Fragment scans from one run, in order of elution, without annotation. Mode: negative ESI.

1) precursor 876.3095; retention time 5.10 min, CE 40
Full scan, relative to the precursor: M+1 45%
[201.0712,396],[202.0788,999],[203.0868,884]

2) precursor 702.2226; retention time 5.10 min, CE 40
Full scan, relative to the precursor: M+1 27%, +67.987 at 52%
[201.0713,477],[202.0788,999],[203.0868,993]

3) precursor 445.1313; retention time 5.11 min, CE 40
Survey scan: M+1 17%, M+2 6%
[61.9884,475],[201.0716,430],[202.0788,999],[203.0869,979]

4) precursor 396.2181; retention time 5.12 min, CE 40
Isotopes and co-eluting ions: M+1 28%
[201.0720,395],[202.0788,999],[203.0870,959],[396.2183,280]

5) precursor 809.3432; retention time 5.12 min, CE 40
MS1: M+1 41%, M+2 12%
[201.0712,473],[202.0788,999],[203.0869,881]

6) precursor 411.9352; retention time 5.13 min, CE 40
[59.0139,210],[201.0712,365],[202.0788,999],[203.0867,848],[235.9747,104]

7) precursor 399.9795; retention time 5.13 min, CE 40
[59.0141,150],[201.0716,393],[202.0788,999],[203.0874,874],[235.9755,51]

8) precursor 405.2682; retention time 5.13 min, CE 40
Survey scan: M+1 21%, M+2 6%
[80.9652,256],[201.0717,391],[202.0788,999],[203.0870,873]

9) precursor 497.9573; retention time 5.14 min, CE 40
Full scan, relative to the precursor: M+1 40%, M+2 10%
[59.0140,89],[201.0717,498],[202.0788,999],[203.0870,857],[235.9751,47]

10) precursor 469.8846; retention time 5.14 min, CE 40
[201.0714,424],[202.0788,999],[203.0869,807],[346.8696,46]

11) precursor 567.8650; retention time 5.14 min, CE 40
[201.0710,373],[202.0788,999],[203.0867,893]

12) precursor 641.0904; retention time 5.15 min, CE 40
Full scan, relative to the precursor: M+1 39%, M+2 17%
[201.0714,395],[202.0788,999],[203.0871,847]

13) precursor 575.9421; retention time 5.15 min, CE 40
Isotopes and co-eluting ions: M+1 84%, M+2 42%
[59.0138,51],[201.0712,386],[202.0788,999],[203.0870,852],[235.9731,45]

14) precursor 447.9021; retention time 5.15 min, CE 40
[201.0713,378],[202.0788,999],[203.0870,934]

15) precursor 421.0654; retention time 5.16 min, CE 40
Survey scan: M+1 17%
[96.9604,62],[201.0715,419],[202.0788,999],[203.0866,891],[421.0686,180]

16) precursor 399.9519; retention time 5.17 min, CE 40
[59.0139,72],[115.9114,61],[184.9334,45],[201.0721,405],[202.0788,999],[203.0868,819],[216.9700,87],[232.9536,205],[399.9500,67]

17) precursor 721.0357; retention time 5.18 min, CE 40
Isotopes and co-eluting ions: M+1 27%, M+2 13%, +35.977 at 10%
[201.0712,405],[202.0788,999],[203.0871,840],[233.8535,47],[471.9431,41],[721.0344,92]

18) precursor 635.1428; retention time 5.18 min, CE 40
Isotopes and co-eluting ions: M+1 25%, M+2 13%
[128.0355,72],[150.0173,116],[167.0443,73],[181.0596,143],[201.0715,99],[202.0788,237],[203.0871,215],[207.0391,76],[221.0549,59],[238.0813,132],[250.0810,58],[294.0703,73],[328.0587,999]

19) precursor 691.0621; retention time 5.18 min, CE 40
[116.9088,143],[118.9250,68],[187.9473,46],[189.9623,57],[201.0713,443],[202.0788,930],[203.0872,881],[232.9539,70],[233.9517,999],[362.9948,519],[384.9771,223]

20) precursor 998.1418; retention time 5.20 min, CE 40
[201.0713,460],[202.0788,999],[203.0872,859],[216.9702,41],[232.9544,88],[233.9511,400],[362.9922,184],[383.9808,103],[384.9808,49],[692.0552,205]

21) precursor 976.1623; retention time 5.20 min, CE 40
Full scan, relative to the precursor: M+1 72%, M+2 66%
[115.9113,41],[184.9325,55],[201.0714,418],[202.0788,997],[203.0866,999],[216.9700,68],[232.9540,242],[361.9953,250]

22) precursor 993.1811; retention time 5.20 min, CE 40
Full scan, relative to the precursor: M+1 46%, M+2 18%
[78.9591,325],[96.9696,46],[134.0471,55],[201.0715,489],[202.0788,999],[203.0869,945],[317.0532,53],[419.0009,94],[437.0137,52],[686.0981,420]

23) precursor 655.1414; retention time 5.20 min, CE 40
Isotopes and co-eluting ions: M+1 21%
[78.9591,999],[80.9637,48],[96.9697,329],[134.0474,115],[201.0716,233],[202.0788,608],[203.0869,488],[308.0752,56],[346.0562,636],[347.0606,168],[348.0626,185]

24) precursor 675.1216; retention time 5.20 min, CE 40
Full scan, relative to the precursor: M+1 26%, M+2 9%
[78.9592,173],[96.9698,75],[128.0357,93],[143.0469,52],[150.0175,109],[167.0444,90],[181.0596,120],[201.0716,263],[202.0788,728],[203.0870,621],[207.0401,56],[238.0813,108],[250.0823,46],[294.0726,76],[306.0767,105],[328.0588,999],[328.1083,49],[346.0589,153],[408.0211,59]

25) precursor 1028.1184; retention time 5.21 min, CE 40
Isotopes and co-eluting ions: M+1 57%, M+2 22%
[78.9593,108],[201.0713,419],[202.0788,999],[203.0866,932],[217.8587,51],[233.8546,85],[471.9521,60],[721.0387,212]

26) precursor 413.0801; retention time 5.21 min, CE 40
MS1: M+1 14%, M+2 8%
[79.9573,137],[80.9653,102],[106.9810,95],[124.0076,369],[127.0514,70],[180.0211,50],[201.0719,377],[202.0788,999],[203.0871,831],[234.0547,47],[235.0396,254],[248.0721,52],[260.0719,116],[413.0809,868]

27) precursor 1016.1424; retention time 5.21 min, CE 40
[115.9112,54],[116.9092,117],[118.9248,59],[184.9327,91],[189.9615,60],[199.9636,49],[201.0712,356],[202.0788,999],[203.0866,821],[216.9694,127],[232.9531,207],[233.9518,874],[361.9958,210],[362.9948,969]

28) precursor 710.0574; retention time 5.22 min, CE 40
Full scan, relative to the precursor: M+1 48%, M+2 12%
[116.9094,132],[118.9246,68],[187.9470,58],[189.9618,67],[201.0715,459],[202.0788,999],[203.0872,903],[232.9548,84],[233.9519,864],[362.9946,959]

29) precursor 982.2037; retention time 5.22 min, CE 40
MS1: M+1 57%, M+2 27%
[201.0715,391],[202.0788,999],[203.0868,884],[328.0592,203],[675.1147,61]

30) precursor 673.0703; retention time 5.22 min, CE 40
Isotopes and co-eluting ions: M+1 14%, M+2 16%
[87.0089,46],[186.9290,40],[201.0714,413],[202.0788,999],[203.0867,959],[220.9627,44],[234.9500,61],[236.9466,155],[306.0786,80],[363.9937,74],[365.9919,130]

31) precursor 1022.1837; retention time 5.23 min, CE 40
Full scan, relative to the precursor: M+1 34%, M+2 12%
[78.9590,699],[96.9696,229],[134.0476,105],[201.0714,350],[202.0788,999],[203.0868,853],[328.0573,73],[346.0555,482],[346.1053,43],[448.0045,211],[675.1060,97],[715.0983,198]

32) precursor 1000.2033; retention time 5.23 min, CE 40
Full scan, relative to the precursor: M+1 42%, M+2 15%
[78.9592,209],[96.9698,46],[201.0714,442],[202.0788,951],[203.0871,999],[346.0559,261]

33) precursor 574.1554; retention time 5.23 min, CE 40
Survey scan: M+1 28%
[87.0088,42],[201.0717,448],[202.0788,999],[203.0871,905],[265.1502,48]

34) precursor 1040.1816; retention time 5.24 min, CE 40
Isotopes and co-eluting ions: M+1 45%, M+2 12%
[78.9591,882],[96.9696,209],[134.0478,104],[201.0714,358],[202.0788,890],[203.0866,847],[233.9515,67],[234.9514,77],[346.0558,999],[385.9728,44],[733.0472,42]

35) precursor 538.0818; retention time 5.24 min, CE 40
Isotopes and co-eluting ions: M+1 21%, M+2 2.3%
[78.9591,297],[87.0091,50],[96.9698,62],[201.0718,404],[202.0788,992],[203.0871,999],[346.0585,198]

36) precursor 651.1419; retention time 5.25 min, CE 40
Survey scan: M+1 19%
[78.9591,329],[96.9697,118],[134.0468,66],[140.0477,71],[201.0714,405],[202.0788,999],[203.0868,932],[304.0782,84],[306.0706,57],[344.0319,161],[346.0556,329]

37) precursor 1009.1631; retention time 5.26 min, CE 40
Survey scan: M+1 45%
[78.9591,676],[96.9695,134],[134.0472,332],[158.9256,204],[201.0713,241],[202.0788,556],[203.0867,530],[211.0020,50],[272.9570,112],[328.0458,304],[346.0544,85],[408.0134,54],[540.0543,999]

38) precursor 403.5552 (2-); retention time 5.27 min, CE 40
[78.9591,999],[96.9696,89],[134.0473,390],[158.9255,105],[201.0714,79],[202.0788,160],[203.0869,131]

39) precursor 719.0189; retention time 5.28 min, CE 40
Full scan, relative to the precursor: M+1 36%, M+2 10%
[78.9593,130],[201.0715,446],[202.0538,43],[202.0788,987],[203.0868,999],[217.8595,113],[233.8531,234],[251.8654,70],[275.8641,61],[329.8771,45],[347.8866,134],[350.8996,80],[482.9393,240],[554.9658,62],[596.9695,380],[606.8061,40]

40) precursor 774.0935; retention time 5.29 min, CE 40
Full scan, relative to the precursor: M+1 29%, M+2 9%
[60.0070,45],[78.9590,702],[96.9696,136],[134.0473,342],[158.9253,263],[201.0713,127],[202.0788,260],[203.0869,240],[211.0009,50],[272.9573,152],[328.0451,265],[346.0541,57],[408.0126,61],[426.0212,56],[540.0535,999]

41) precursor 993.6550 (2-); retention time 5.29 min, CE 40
[78.9591,381],[96.9700,60],[134.0473,150],[158.9256,176],[201.0715,412],[202.0788,999],[203.0871,810],[272.9559,137],[328.0465,120],[346.0567,41],[408.0120,62],[426.0243,74],[540.0535,565],[541.0579,64]

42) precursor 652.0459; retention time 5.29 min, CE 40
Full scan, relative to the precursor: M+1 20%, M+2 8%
[78.9592,753],[96.9698,137],[134.0475,600],[158.9258,185],[201.0719,185],[202.0788,395],[203.0876,321],[211.0010,86],[272.9575,105],[328.0459,409],[408.0110,62],[540.0547,999]

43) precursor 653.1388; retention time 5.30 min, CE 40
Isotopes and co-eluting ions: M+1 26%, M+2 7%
[78.9592,815],[96.9698,184],[134.0471,250],[135.0513,62],[158.9264,95],[201.0716,440],[202.0788,999],[203.0872,862],[272.9575,42],[306.0782,61],[328.0466,72],[329.0486,109],[346.0555,349],[541.0577,470]

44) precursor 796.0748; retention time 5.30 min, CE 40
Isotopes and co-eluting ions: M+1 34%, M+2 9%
[78.9591,844],[96.9603,48],[96.9699,108],[134.0476,355],[158.9257,163],[201.0718,417],[202.0788,999],[203.0870,801],[211.0018,102],[272.9593,114],[294.9406,61],[312.9503,107],[328.0459,193],[346.0572,99],[408.0112,80],[429.9937,86],[448.0032,270],[462.0893,51],[463.0884,63],[540.0541,368],[562.0366,304],[674.0245,161]

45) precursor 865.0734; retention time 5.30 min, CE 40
[78.9589,231],[134.0473,78],[158.9260,69],[201.0713,314],[202.0788,919],[203.0866,691],[216.8600,81],[217.8589,149],[232.8567,79],[233.8526,350],[250.8677,91],[251.8639,108],[275.8648,82],[329.8752,75],[347.8853,160],[350.8997,163],[481.9460,67],[482.9392,293],[500.9496,65],[595.9743,119],[596.9723,999],[744.0257,146]

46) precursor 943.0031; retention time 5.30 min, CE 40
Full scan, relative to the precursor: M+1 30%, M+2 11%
[78.9592,77],[201.0717,454],[202.0788,999],[203.0869,908],[217.8589,83],[233.8535,187],[251.8645,63],[329.8737,45],[347.8862,138],[350.8972,88],[368.9110,47],[482.9398,175],[596.9718,572],[708.9669,264],[719.0231,43]

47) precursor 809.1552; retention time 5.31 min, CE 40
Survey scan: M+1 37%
[78.9591,580],[96.9699,62],[134.0475,120],[158.9258,210],[201.0713,435],[202.0788,999],[203.0870,839],[272.9583,101],[408.0097,84],[409.0167,50],[540.0569,130],[729.1511,44]

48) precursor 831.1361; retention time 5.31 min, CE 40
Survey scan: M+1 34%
[78.9591,494],[96.9701,45],[134.0472,152],[201.0712,392],[202.0788,999],[203.0868,836],[211.0001,55],[233.8546,48],[312.9503,127],[328.0454,62],[346.0553,79],[429.9940,54],[448.0023,259],[540.0520,99],[562.0340,341],[580.0518,44],[596.9724,112]

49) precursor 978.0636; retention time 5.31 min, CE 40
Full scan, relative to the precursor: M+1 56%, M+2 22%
[201.0715,390],[202.0788,999],[203.0869,874],[233.8537,62],[482.9405,59],[596.9742,163]

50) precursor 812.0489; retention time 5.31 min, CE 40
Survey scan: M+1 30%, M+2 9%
[78.9591,372],[96.9698,44],[134.0477,108],[158.9254,92],[201.0712,418],[202.0788,999],[203.0869,939],[328.0468,99],[463.9771,60],[540.0540,281]

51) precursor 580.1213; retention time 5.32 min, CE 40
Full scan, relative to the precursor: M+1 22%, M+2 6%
[78.9591,357],[110.9853,364],[143.0463,56],[201.0714,292],[202.0788,652],[203.0871,538],[241.0118,89],[273.0382,999],[306.0768,113]

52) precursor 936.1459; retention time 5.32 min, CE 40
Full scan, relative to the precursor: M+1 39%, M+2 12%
[60.0070,54],[78.9590,633],[96.9696,120],[110.9853,47],[134.0470,315],[158.9254,156],[201.0714,233],[202.0788,482],[203.0868,432],[211.0017,44],[272.9565,102],[273.0384,136],[328.0449,276],[408.0131,58],[540.0537,999]

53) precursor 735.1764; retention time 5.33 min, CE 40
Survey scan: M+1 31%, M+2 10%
[87.0089,41],[96.9601,431],[128.0354,43],[201.0717,353],[202.0788,833],[203.0871,705],[241.0029,177],[444.0817,999],[655.2238,57],[691.1940,60]

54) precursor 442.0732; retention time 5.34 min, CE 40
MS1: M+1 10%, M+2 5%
[78.9590,230],[110.9854,345],[201.0714,301],[202.0788,693],[203.0869,624],[241.0114,127],[273.0382,999]

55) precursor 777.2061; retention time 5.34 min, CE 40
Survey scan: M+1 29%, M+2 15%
[78.9591,175],[110.9853,220],[201.0712,487],[202.0788,999],[203.0870,861],[241.0128,63],[273.0383,723]

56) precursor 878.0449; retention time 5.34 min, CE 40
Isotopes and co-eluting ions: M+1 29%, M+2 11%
[78.9590,175],[110.9855,99],[165.8877,51],[201.0719,270],[202.0788,573],[203.0869,514],[211.9292,78],[213.9081,144],[217.8591,118],[233.8538,113],[241.0119,68],[251.8652,47],[269.9349,58],[273.0387,131],[297.9298,43],[315.9401,136],[347.9681,94],[377.8962,142],[409.9224,114],[539.9485,121],[571.9754,256],[604.0014,999]

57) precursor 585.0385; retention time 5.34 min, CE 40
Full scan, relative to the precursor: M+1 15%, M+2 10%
[78.9591,263],[110.9853,320],[201.0715,235],[202.0788,478],[203.0868,430],[241.0124,125],[273.0383,999]

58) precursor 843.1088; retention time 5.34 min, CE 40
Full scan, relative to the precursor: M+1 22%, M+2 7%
[78.9591,229],[110.9854,285],[201.0716,382],[202.0788,766],[203.0871,795],[241.0122,132],[273.0382,999],[569.0643,396]

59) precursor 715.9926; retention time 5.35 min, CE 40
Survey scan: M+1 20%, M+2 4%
[78.9592,74],[201.0717,518],[202.0788,999],[203.0870,979],[213.9088,46],[217.8589,60],[233.8541,50],[273.0401,49],[315.9402,44],[377.8951,60],[409.9232,50],[571.9745,73],[603.9998,329]

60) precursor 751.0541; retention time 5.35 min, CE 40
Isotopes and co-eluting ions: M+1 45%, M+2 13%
[201.0715,481],[202.0788,930],[203.0869,999],[477.0095,85],[604.0008,81]

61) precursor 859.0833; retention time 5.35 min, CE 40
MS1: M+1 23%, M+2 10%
[78.9593,62],[110.9858,92],[201.0713,461],[202.0788,999],[203.0869,891],[241.0125,41],[273.0388,380]

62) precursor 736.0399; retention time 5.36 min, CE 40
[201.0717,434],[202.0788,999],[203.0873,816],[213.9093,58],[269.9343,41],[273.0408,50],[315.9417,55],[347.9681,85],[462.9956,225],[603.9985,152]

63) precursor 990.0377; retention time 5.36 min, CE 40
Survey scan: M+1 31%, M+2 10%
[201.0716,447],[202.0788,999],[203.0867,913]

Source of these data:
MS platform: Thermo Orbitrap Exploris 120
Sample: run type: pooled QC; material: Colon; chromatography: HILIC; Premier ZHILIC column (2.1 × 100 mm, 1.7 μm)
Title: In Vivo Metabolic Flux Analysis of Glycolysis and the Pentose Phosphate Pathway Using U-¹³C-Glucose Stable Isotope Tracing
